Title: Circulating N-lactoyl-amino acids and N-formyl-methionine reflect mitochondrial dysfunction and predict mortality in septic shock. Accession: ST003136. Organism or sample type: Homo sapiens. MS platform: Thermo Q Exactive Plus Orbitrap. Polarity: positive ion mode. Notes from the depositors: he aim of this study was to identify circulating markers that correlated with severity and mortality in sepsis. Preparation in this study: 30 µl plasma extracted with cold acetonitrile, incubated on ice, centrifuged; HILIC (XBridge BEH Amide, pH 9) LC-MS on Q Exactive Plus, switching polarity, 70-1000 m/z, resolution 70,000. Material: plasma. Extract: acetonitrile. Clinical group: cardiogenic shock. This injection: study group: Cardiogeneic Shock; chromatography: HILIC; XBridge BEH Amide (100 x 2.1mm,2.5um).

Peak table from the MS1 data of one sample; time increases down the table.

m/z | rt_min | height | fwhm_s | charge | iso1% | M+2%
391.101 | 4.82 | 9.2e5 | 7 | - | - | -
114.066 | 4.82 | 5.8e5 | 20 | - | - | -
245.948 | 4.82 | 4.7e5 | 5 | - | - | -
246.108 | 4.82 | 3.2e5 | 5 | - | - | -
407.076 | 4.82 | 3.1e5 | 8 | - | - | -
390.105 | 4.82 | 2.9e5 | 5 | - | - | -
408.074 | 4.82 | 2.5e5 | 6 | - | - | -
577.087 | 4.82 | 2.5e5 | 5 | - | - | -
159.113 | 4.82 | 2.2e5 | 11 | - | - | -
224.113 | 4.82 | 1.8e5 | 9 | - | - | -
241.080 | 4.82 | 1.6e5 | 5 | - | - | -
147.076 | 4.82 | 1.5e5 | 13 | - | - | -
160.037 | 4.82 | 1.4e5 | 5 | - | - | -
196.108 | 4.82 | 1.4e5 | 6 | - | - | -
221.076 | 4.82 | 1.0e5 | 7 | - | - | -
383.058 | 4.82 | 8.8e4 | 5 | - | - | -
101.071 | 4.82 | 8.1e4 | 39 | - | - | -
281.030 | 4.82 | 8.1e4 | 6 | - | - | -
261.922 | 4.82 | 7.8e4 | 8 | - | - | -
103.050 | 4.82 | 7.4e4 | 12 | - | - | -
314.147 | 4.82 | 6.2e4 | 13 | - | - | -
189.123 | 4.82 | 5.2e4 | 5 | - | - | -
386.156 | 4.84 | 7.3e5 | 6 | - | - | -
118.043 | 4.84 | 4.2e5 | 6 | - | - | -
136.043 | 4.84 | 3.0e5 | 7 | - | - | -
187.108 | 4.84 | 2.3e5 | 7 | - | - | -
144.009 | 4.84 | 2.1e5 | 8 | - | - | -
223.966 | 4.84 | 1.9e5 | 5 | - | - | -
170.079 | 4.84 | 1.5e5 | 8 | - | - | -
175.071 | 4.84 | 1.4e5 | 7 | - | - | -
90.091 | 4.84 | 1.2e5 | 16 | - | - | -
477.213 | 4.84 | 9.5e4 | 14 | - | - | -
337.176 | 4.84 | 6.5e4 | 9 | - | - | -
120.011 | 4.84 | 6.0e4 | 8 | - | - | -
373.160 | 4.84 | 5.9e4 | 6 | - | - | -
203.980 | 4.84 | 4.5e4 | 7 | - | - | -
157.061 | 4.84 | 3.9e4 | 11 | - | - | -
328.103 | 4.86 | 8.6e5 | 6 | 1 | 14 | -
74.024 | 4.86 | 8.0e5 | 6 | - | - | -
475.192 | 4.86 | 6.7e5 | 5 | - | - | -
201.984 | 4.86 | 5.6e5 | 7 | - | - | -
110.060 | 4.86 | 5.5e5 | 7 | - | - | -
497.081 | 4.86 | 4.4e5 | 5 | - | - | -
162.050 | 4.86 | 4.1e5 | 11 | - | - | -
188.103 | 4.86 | 3.2e5 | 7 | - | - | -
319.063 | 4.86 | 2.9e5 | 6 | - | - | -
485.163 | 4.86 | 2.9e5 | 6 | - | - | -
129.066 | 4.86 | 2.8e5 | 12 | - | - | -
134.081 | 4.86 | 1.6e5 | 9 | - | - | -
96.081 | 4.86 | 1.3e5 | 6 | - | - | -
337.142 | 4.86 | 1.3e5 | 8 | - | - | -
478.207 | 4.86 | 9.8e4 | 5 | - | - | -
117.390 | 4.86 | 9.5e4 | 5 | - | - | -
181.046 | 4.86 | 7.0e4 | 9 | - | - | -
172.072 | 4.86 | 5.6e4 | 6 | - | - | -
96.044 | 4.86 | 4.8e4 | 9 | - | - | -
119.084 | 4.88 | 1.1e6 | 7 | - | - | -
155.081 | 4.88 | 8.9e5 | 5 | - | - | -
212.103 | 4.88 | 8.1e5 | 6 | - | - | -
118.072 | 4.88 | 3.9e5 | 8 | - | - | -
335.098 | 4.88 | 2.0e5 | 5 | - | - | -
73.078 | 4.88 | 2.0e5 | 6 | - | - | -
98.035 | 4.88 | 2.0e5 | 9 | - | - | -
307.096 | 4.88 | 1.5e5 | 6 | - | - | -
453.117 | 4.88 | 1.3e5 | 6 | - | - | -
315.105 | 4.88 | 1.3e5 | 6 | - | - | -
245.150 | 4.88 | 1.2e5 | 11 | - | - | -
190.107 | 4.88 | 1.0e5 | 12 | - | - | -
115.051 | 4.88 | 7.0e4 | 12 | - | - | -
217.118 | 4.88 | 6.2e4 | 8 | - | - | -
224.095 | 4.88 | 6.0e4 | 11 | - | - | -
188.092 | 4.88 | 4.3e4 | 12 | - | - | -
262.165 | 4.89 | 1.1e6 | 6 | - | - | -
398.033 | 4.89 | 1.1e6 | 6 | - | - | -
523.048 | 4.89 | 9.8e5 | 6 | 1 | 17 | 19
137.027 | 4.89 | 8.0e5 | 5 | - | - | -
773.077 | 4.89 | 5.9e5 | 5 | - | - | -
420.015 | 4.89 | 5.4e5 | 8 | - | - | -
493.130 | 4.89 | 5.4e5 | 5 | 1 | 14 | -
108.011 | 4.89 | 4.4e5 | 6 | - | - | -
158.081 | 4.89 | 4.2e5 | 6 | - | - | -
130.050 | 4.89 | 3.5e5 | 7 | - | - | -
795.059 | 4.89 | 3.3e5 | 6 | - | - | -
118.101 | 4.89 | 3.3e5 | 11 | - | - | -
273.018 | 4.89 | 3.2e5 | 7 | - | - | -
618.145 | 4.89 | 2.6e5 | 5 | - | - | -
218.092 | 4.89 | 2.5e5 | 7 | - | - | -
120.102 | 4.89 | 2.2e5 | 7 | - | - | -
127.021 | 4.89 | 2.0e5 | 5 | - | - | -
817.041 | 4.89 | 1.8e5 | 5 | - | - | -
670.044 | 4.89 | 1.7e5 | 5 | - | - | -
315.127 | 4.89 | 1.7e5 | 5 | - | - | -
115.061 | 4.89 | 1.7e5 | 11 | - | - | -
163.978 | 4.89 | 1.5e5 | 7 | - | - | -
143.049 | 4.89 | 1.4e5 | 6 | - | - | -
140.071 | 4.89 | 1.4e5 | 6 | - | - | -
601.265 | 4.89 | 1.3e5 | 6 | - | - | -
400.028 | 4.89 | 1.3e5 | 5 | - | - | -
99.067 | 4.89 | 1.2e5 | 7 | - | - | -
188.128 | 4.89 | 1.0e5 | 6 | - | - | -
176.092 | 4.89 | 9.4e4 | 6 | - | - | -
171.113 | 4.89 | 8.0e4 | 7 | - | - | -
301.118 | 4.89 | 6.4e4 | 8 | - | - | -
305.064 | 4.89 | 6.1e4 | 5 | - | - | -
101.060 | 4.89 | 5.0e4 | 7 | - | - | -
112.051 | 4.89 | 4.3e4 | 8 | - | - | -
145.061 | 4.89 | 4.2e4 | 7 | - | - | -
104.082 | 4.91 | 6.0e5 | 6 | - | - | -
251.037 | 4.91 | 3.9e5 | 6 | - | - | -
145.134 | 4.91 | 2.8e5 | 6 | - | - | -
545.030 | 4.91 | 2.7e5 | 6 | - | - | -
85.028 | 4.91 | 2.6e5 | 5 | - | - | -
114.055 | 4.91 | 2.4e5 | 8 | - | - | -
159.009 | 4.91 | 2.3e5 | 7 | - | - | -
131.081 | 4.91 | 1.2e5 | 9 | - | - | -
147.113 | 4.91 | 5.6e4 | 13 | - | - | -
133.097 | 4.91 | 5.5e4 | 5 | - | - | -
316.137 | 4.93 | 8.1e5 | 6 | 1 | 13 | -
322.157 | 4.93 | 6.1e5 | 5 | - | - | -
381.106 | 4.93 | 4.9e5 | 6 | - | - | -
294.155 | 4.93 | 4.7e5 | 7 | - | - | -
300.175 | 4.93 | 3.2e5 | 8 | - | - | -
167.049 | 4.93 | 3.0e5 | 7 | - | - | -
145.049 | 4.93 | 2.9e5 | 4 | - | - | -
397.080 | 4.93 | 2.8e5 | 5 | - | - | -
295.000 | 4.93 | 2.6e5 | 9 | - | - | -
567.011 | 4.93 | 1.6e5 | 6 | - | - | -
475.064 | 4.93 | 1.4e5 | 7 | - | - | -
198.074 | 4.93 | 1.3e5 | 5 | - | - | -
197.053 | 4.93 | 1.2e5 | 11 | - | - | -
839.022 | 4.93 | 1.2e5 | 5 | - | - | -
332.111 | 4.93 | 1.1e5 | 8 | - | - | -
692.026 | 4.93 | 9.5e4 | 5 | - | - | -
279.084 | 4.93 | 8.7e4 | 9 | - | - | -
360.112 | 4.93 | 6.0e4 | 11 | - | - | -
135.081 | 4.93 | 5.0e4 | 5 | - | - | -
196.023 | 4.95 | 8.8e5 | 14 | - | - | -
206.136 | 4.95 | 5.0e5 | 6 | - | - | -
316.982 | 4.95 | 4.1e5 | 9 | - | - | -
185.960 | 4.95 | 3.7e5 | 6 | - | - | -
102.091 | 4.95 | 3.6e5 | 47 | - | - | -
441.997 | 4.95 | 2.9e5 | 9 | - | - | -
350.050 | 4.95 | 2.1e5 | 5 | - | - | -
463.979 | 4.95 | 1.9e5 | 7 | - | - | -
180.102 | 4.95 | 1.2e5 | 5 | - | - | -
220.118 | 4.95 | 1.1e5 | 5 | - | - | -
128.107 | 4.95 | 7.2e4 | 15 | - | - | -
205.121 | 4.97 | 1.1e6 | 5 | - | - | -
145.050 | 4.97 | 6.2e5 | 5 | - | - | -
227.108 | 4.97 | 3.4e5 | 8 | - | - | -
208.140 | 4.97 | 3.0e5 | 5 | - | - | -
104.992 | 4.97 | 2.9e5 | 8 | - | - | -
146.081 | 4.97 | 2.6e5 | 6 | - | - | -
100.112 | 4.97 | 2.3e5 | 7 | - | - | -
188.176 | 4.97 | 2.0e5 | 33 | - | - | -
242.079 | 4.97 | 2.0e5 | 7 | - | - | -
220.004 | 4.97 | 1.8e5 | 7 | - | - | -
128.954 | 4.97 | 1.7e5 | 4 | - | - | -
89.071 | 4.97 | 5.9e4 | 20 | - | - | -
230.152 | 4.99 | 2.5e5 | 6 | - | - | -
95.060 | 5.01 | 5.7e5 | 5 | - | - | -
167.031 | 5.01 | 5.4e5 | 8 | - | - | -
154.027 | 5.01 | 4.0e5 | 5 | - | - | -
307.031 | 5.01 | 3.2e5 | 5 | - | - | -
246.095 | 5.01 | 2.9e5 | 7 | - | - | -
505.133 | 5.01 | 2.5e5 | 5 | - | - | -
252.115 | 5.01 | 2.2e5 | 6 | - | - | -
184.058 | 5.01 | 1.3e5 | 5 | - | - | -
290.139 | 5.03 | 9.1e5 | 11 | 1 | 18 | -
229.124 | 5.03 | 8.5e5 | 8 | - | - | -
251.137 | 5.03 | 7.9e5 | 6 | - | - | -
307.065 | 5.03 | 7.8e5 | 6 | - | - | -
233.063 | 5.03 | 5.5e5 | 9 | - | - | -
166.084 | 5.03 | 5.3e5 | 5 | - | - | -
84.081 | 5.03 | 4.3e5 | 8 | - | - | -
197.090 | 5.03 | 4.1e5 | 5 | - | - | -
162.113 | 5.03 | 1.9e5 | 6 | - | - | -
410.063 | 5.03 | 1.7e5 | 6 | - | - | -
359.135 | 5.03 | 1.6e5 | 10 | - | - | -
318.116 | 5.03 | 1.6e5 | 5 | - | - | -
288.086 | 5.03 | 1.4e5 | 10 | - | - | -
153.041 | 5.03 | 9.4e4 | 12 | - | - | -
431.165 | 5.03 | 8.6e4 | 7 | - | - | -
195.074 | 5.05 | 1.2e6 | 5 | - | - | -
231.134 | 5.05 | 1.2e6 | 6 | - | - | -
175.108 | 5.05 | 1.1e6 | 6 | - | - | -
204.030 | 5.05 | 1.1e6 | 7 | - | - | -
199.069 | 5.05 | 1.0e6 | 5 | - | - | -
203.042 | 5.05 | 6.9e5 | 5 | - | - | -
203.062 | 5.05 | 5.8e5 | 10 | - | - | -
226.069 | 5.05 | 4.6e5 | 5 | - | - | -
157.097 | 5.05 | 4.5e5 | 10 | - | - | -
359.124 | 5.05 | 4.1e5 | 13 | - | - | -
408.073 | 5.05 | 3.3e5 | 7 | - | - | -
443.166 | 5.05 | 2.4e5 | 9 | - | - | -
227.064 | 5.05 | 1.9e5 | 3 | - | - | -
115.393 | 5.05 | 1.8e5 | 12 | - | - | -
116.755 | 5.05 | 1.8e5 | 8 | - | - | -
289.071 | 5.05 | 1.1e5 | 8 | - | - | -
200.035 | 5.05 | 1.1e5 | 6 | - | - | -
285.083 | 5.05 | 9.4e4 | 7 | - | - | -
572.235 | 5.05 | 8.0e4 | 19 | - | - | -
395.156 | 5.07 | 9.0e5 | 13 | - | - | -
350.085 | 5.07 | 5.0e5 | 6 | - | - | -
145.097 | 5.07 | 4.6e5 | 7 | - | - | -
158.092 | 5.07 | 3.9e5 | 6 | - | - | -
160.108 | 5.07 | 2.7e5 | 6 | - | - | -
221.042 | 5.07 | 1.9e5 | 6 | - | - | -
71.062 | 5.07 | 1.0e5 | 8 | - | - | -
119.085 | 5.07 | 1.0e5 | 15 | - | - | -
397.122 | 5.09 | 8.4e5 | 16 | 1 | 10 | -
116.113 | 5.09 | 8.1e5 | 10 | - | - | -
116.077 | 5.09 | 8.1e5 | 13 | - | - | -
391.102 | 5.09 | 5.5e5 | 19 | 1 | 19 | -
98.060 | 5.09 | 3.1e5 | 9 | - | - | -
174.124 | 5.09 | 2.9e5 | 7 | - | - | -
178.053 | 5.09 | 2.0e5 | 5 | - | - | -
396.126 | 5.09 | 2.0e5 | 17 | - | - | -
388.133 | 5.09 | 1.7e5 | 10 | - | - | -
150.000 | 5.09 | 1.7e5 | 8 | - | - | -
390.105 | 5.09 | 1.6e5 | 16 | - | - | -
418.132 | 5.09 | 1.4e5 | 6 | - | - | -
230.114 | 5.09 | 1.4e5 | 7 | - | - | -
501.198 | 5.09 | 1.4e5 | 22 | - | - | -
227.045 | 5.09 | 1.1e5 | 12 | - | - | -
402.146 | 5.09 | 1.1e5 | 15 | - | - | -
166.058 | 5.09 | 9.3e4 | 8 | - | - | -
225.047 | 5.11 | 1.2e6 | 16 | - | - | -
118.123 | 5.11 | 7.4e5 | 9 | - | - | -
119.016 | 5.11 | 5.9e5 | 5 | - | - | -
233.113 | 5.11 | 5.4e5 | 6 | - | - | -
161.129 | 5.11 | 5.1e5 | 18 | - | - | -
221.063 | 5.11 | 3.6e5 | 15 | - | - | -
169.058 | 5.11 | 2.9e5 | 6 | - | - | -
516.073 | 5.11 | 2.9e5 | 5 | - | - | -
116.060 | 5.11 | 2.9e5 | 7 | - | - | -
123.044 | 5.11 | 2.9e5 | 9 | - | - | -
227.084 | 5.11 | 2.8e5 | 14 | - | - | -
261.088 | 5.11 | 2.7e5 | 15 | - | - | -
243.095 | 5.11 | 2.1e5 | 5 | - | - | -
241.130 | 5.11 | 1.8e5 | 7 | - | - | -
205.097 | 5.11 | 1.8e5 | 15 | - | - | -
509.163 | 5.11 | 1.7e5 | 7 | - | - | -
221.025 | 5.11 | 1.4e5 | 19 | - | - | -
177.087 | 5.11 | 1.3e5 | 10 | - | - | -
541.083 | 5.11 | 1.2e5 | 12 | - | - | -
128.107 | 5.11 | 1.1e5 | 15 | - | - | -
150.077 | 5.13 | 5.1e5 | 6 | - | - | -
80.948 | 5.13 | 4.7e5 | 10 | - | - | -
240.096 | 5.13 | 4.3e5 | 5 | - | - | -
204.087 | 5.13 | 3.4e5 | 6 | - | - | -
82.945 | 5.13 | 2.5e5 | 10 | - | - | -
218.114 | 5.13 | 2.3e5 | 5 | - | - | -
220.118 | 5.13 | 2.3e5 | 6 | - | - | -
86.060 | 5.13 | 2.2e5 | 22 | - | - | -
179.043 | 5.13 | 1.6e5 | 8 | - | - | -
547.103 | 5.13 | 1.2e5 | 10 | - | - | -
283.117 | 5.13 | 1.1e5 | 8 | - | - | -
221.113 | 5.13 | 1.0e5 | 5 | - | - | -
203.152 | 5.13 | 7.2e4 | 8 | - | - | -
117.068 | 5.15 | 1.1e6 | 6 | - | - | -
136.076 | 5.15 | 9.3e5 | 9 | 1 | 9 | -
165.055 | 5.15 | 8.3e5 | 10 | - | - | -
123.055 | 5.15 | 5.5e5 | 6 | - | - | -
209.083 | 5.15 | 4.1e5 | 14 | - | - | -
403.142 | 5.15 | 3.9e5 | 17 | - | - | -
111.056 | 5.15 | 3.2e5 | 16 | - | - | -
197.053 | 5.15 | 2.9e5 | 14 | - | - | -
87.044 | 5.15 | 2.6e5 | 6 | - | - | -
502.111 | 5.15 | 1.6e5 | 7 | - | - | -
203.068 | 5.15 | 1.5e5 | 8 | - | - | -
172.072 | 5.15 | 1.4e5 | 7 | - | - | -
116.050 | 5.15 | 1.4e5 | 6 | - | - | -
490.207 | 5.15 | 1.4e5 | 13 | - | - | -
247.060 | 5.15 | 1.4e5 | 7 | - | - | -
148.047 | 5.15 | 1.2e5 | 5 | - | - | -
160.061 | 5.15 | 1.2e5 | 7 | - | - | -
126.055 | 5.15 | 1.1e5 | 16 | - | - | -
209.090 | 5.15 | 1.1e5 | 10 | - | - | -
217.118 | 5.15 | 1.0e5 | 7 | - | - | -
218.093 | 5.15 | 1.0e5 | 9 | - | - | -
174.957 | 5.15 | 9.1e4 | 7 | - | - | -
76.039 | 5.15 | 7.5e4 | 7 | - | - | -
267.031 | 5.15 | 7.3e4 | 7 | - | - | -
195.121 | 5.15 | 6.7e4 | 17 | - | - | -
312.111 | 5.17 | 1.2e6 | 5 | - | - | -
161.092 | 5.17 | 1.1e6 | 6 | - | - | -
318.131 | 5.17 | 1.1e6 | 5 | - | - | -
156.077 | 5.17 | 8.3e5 | 15 | - | - | -
89.042 | 5.17 | 7.4e5 | 7 | - | - | -
177.033 | 5.17 | 6.9e5 | 5 | - | - | -
145.050 | 5.17 | 6.3e5 | 7 | - | - | -
317.056 | 5.17 | 6.2e5 | 12 | 1 | 14 | -
166.087 | 5.17 | 5.7e5 | 10 | - | - | -
203.063 | 5.17 | 5.6e5 | 12 | - | - | -
151.070 | 5.17 | 5.4e5 | 7 | - | - | -
150.058 | 5.17 | 4.4e5 | 9 | - | - | -
130.050 | 5.17 | 4.0e5 | 16 | - | - | -
127.039 | 5.17 | 3.8e5 | 7 | - | - | -
97.028 | 5.17 | 3.6e5 | 7 | - | - | -
168.096 | 5.17 | 3.4e5 | 9 | - | - | -
102.045 | 5.17 | 3.2e5 | 7 | - | - | -
120.081 | 5.17 | 3.1e5 | 10 | - | - | -
163.060 | 5.17 | 3.1e5 | 8 | - | - | -
174.087 | 5.17 | 2.7e5 | 10 | - | - | -
239.106 | 5.17 | 2.4e5 | 7 | - | - | -
203.114 | 5.17 | 2.2e5 | 8 | - | - | -
133.059 | 5.17 | 2.2e5 | 8 | - | - | -
169.080 | 5.17 | 2.1e5 | 8 | - | - | -
85.040 | 5.17 | 2.0e5 | 55 | - | - | -
209.059 | 5.17 | 1.9e5 | 9 | - | - | -
144.066 | 5.17 | 1.8e5 | 9 | - | - | -
109.029 | 5.17 | 1.8e5 | 5 | - | - | -
119.049 | 5.17 | 1.6e5 | 9 | - | - | -
185.104 | 5.17 | 1.5e5 | 6 | - | - | -
591.314 | 5.17 | 1.4e5 | 6 | - | - | -
133.032 | 5.17 | 1.4e5 | 7 | - | - | -
246.145 | 5.17 | 1.3e5 | 6 | - | - | -
334.093 | 5.17 | 1.3e5 | 3 | - | - | -
519.101 | 5.17 | 1.2e5 | 8 | - | - | -
202.956 | 5.17 | 1.2e5 | 13 | - | - | -
174.113 | 5.17 | 1.2e5 | 14 | - | - | -
115.049 | 5.17 | 1.2e5 | 9 | - | - | -
175.071 | 5.17 | 1.2e5 | 6 | - | - | -
184.072 | 5.17 | 1.1e5 | 5 | - | - | -
150.086 | 5.17 | 1.1e5 | 9 | - | - | -
291.119 | 5.17 | 1.1e5 | 6 | - | - | -
586.358 | 5.17 | 9.7e4 | 5 | - | - | -
187.079 | 5.17 | 9.5e4 | 9 | - | - | -
408.180 | 5.17 | 9.5e4 | 9 | - | - | -
415.132 | 5.17 | 9.3e4 | 8 | - | - | -
203.071 | 5.17 | 9.1e4 | 9 | - | - | -
392.166 | 5.17 | 8.6e4 | 6 | - | - | -
196.082 | 5.17 | 8.3e4 | 6 | - | - | -
103.050 | 5.17 | 8.3e4 | 18 | - | - | -
178.071 | 5.17 | 7.4e4 | 6 | - | - | -
158.045 | 5.17 | 7.3e4 | 5 | - | - | -
99.044 | 5.17 | 7.3e4 | 11 | - | - | -
194.048 | 5.17 | 6.9e4 | 5 | - | - | -
162.076 | 5.19 | 6.0e5 | 15 | - | - | -
269.075 | 5.19 | 2.1e5 | 5 | - | - | -
339.038 | 5.19 | 1.9e5 | 9 | - | - | -
365.105 | 5.19 | 1.7e5 | 6 | - | - | -
111.020 | 5.19 | 1.5e5 | 5 | - | - | -
525.121 | 5.19 | 1.1e5 | 9 | - | - | -
386.146 | 5.19 | 7.1e4 | 5 | - | - | -
227.103 | 5.19 | 6.9e4 | 12 | - | - | -
214.090 | 5.19 | 5.3e4 | 17 | - | - | -
112.076 | 5.19 | 5.2e4 | 12 | - | - | -
158.081 | 5.19 | 5.1e4 | 14 | - | - | -
261.011 | 5.19 | 4.4e4 | 7 | - | - | -
132.066 | 5.21 | 8.4e5 | 6 | - | - | -
74.060 | 5.21 | 6.4e5 | 3 | - | - | -
80.050 | 5.21 | 5.4e5 | 31 | - | - | -
88.039 | 5.21 | 2.6e5 | 7 | - | - | -
254.089 | 5.21 | 2.1e5 | 6 | - | - | -
390.139 | 5.21 | 2.1e5 | 14 | 1 | 31 | -
144.982 | 5.21 | 1.8e5 | 10 | - | - | -
105.068 | 5.21 | 1.5e5 | 9 | - | - | -
203.102 | 5.21 | 1.5e5 | 10 | - | - | -
218.139 | 5.21 | 1.5e5 | 5 | - | - | -
175.119 | 5.21 | 1.1e5 | 21 | - | - | -
149.100 | 5.21 | 1.1e5 | 9 | - | - | -
421.152 | 5.21 | 1.1e5 | 9 | - | - | -
483.148 | 5.21 | 8.4e4 | 9 | - | - | -
409.112 | 5.21 | 8.1e4 | 6 | - | - | -
124.039 | 5.21 | 5.5e4 | 15 | - | - | -
82.065 | 5.21 | 4.8e4 | 6 | - | - | -
277.089 | 5.23 | 5.8e5 | 6 | - | - | -
519.220 | 5.23 | 3.0e5 | 5 | - | - | -
285.116 | 5.23 | 2.2e5 | 5 | - | - | -
224.113 | 5.23 | 1.5e5 | 15 | - | - | -
313.100 | 5.23 | 9.5e4 | 7 | - | - | -
96.044 | 5.23 | 6.7e4 | 21 | - | - | -
232.118 | 5.23 | 6.3e4 | 6 | - | - | -
73.076 | 5.23 | 4.7e4 | 12 | - | - | -
87.055 | 5.23 | 3.6e4 | 11 | - | - | -
194.118 | 5.24 | 4.7e5 | 38 | - | - | -
138.053 | 5.24 | 4.1e5 | 5 | - | - | -
162.113 | 5.24 | 3.4e5 | 7 | - | - | -
307.026 | 5.24 | 2.5e5 | 8 | - | - | -
430.162 | 5.24 | 2.4e5 | 8 | 1 | 19 | -
283.140 | 5.24 | 1.9e5 | 6 | - | - | -
321.082 | 5.24 | 1.5e5 | 6 | - | - | -
254.100 | 5.24 | 1.5e5 | 7 | - | - | -
386.124 | 5.24 | 1.4e5 | 7 | - | - | -
330.098 | 5.24 | 1.2e5 | 6 | - | - | -
276.070 | 5.24 | 1.1e5 | 6 | - | - | -
256.300 | 5.24 | 1.1e5 | 46 | - | - | -
195.074 | 5.24 | 8.0e4 | 5 | - | - | -
217.155 | 5.24 | 6.8e4 | 6 | - | - | -
261.077 | 5.24 | 6.6e4 | 7 | - | - | -
306.030 | 5.24 | 5.8e4 | 6 | - | - | -
115.095 | 5.24 | 5.4e4 | 15 | - | - | -
259.061 | 5.24 | 5.1e4 | 6 | - | - | -
360.127 | 5.24 | 4.8e4 | 13 | - | - | -
200.997 | 5.24 | 4.8e4 | 15 | - | - | -
180.102 | 5.24 | 4.0e4 | 10 | - | - | -
82.053 | 5.24 | 3.8e4 | 8 | - | - | -
132.077 | 5.26 | 1.0e6 | 5 | - | - | -
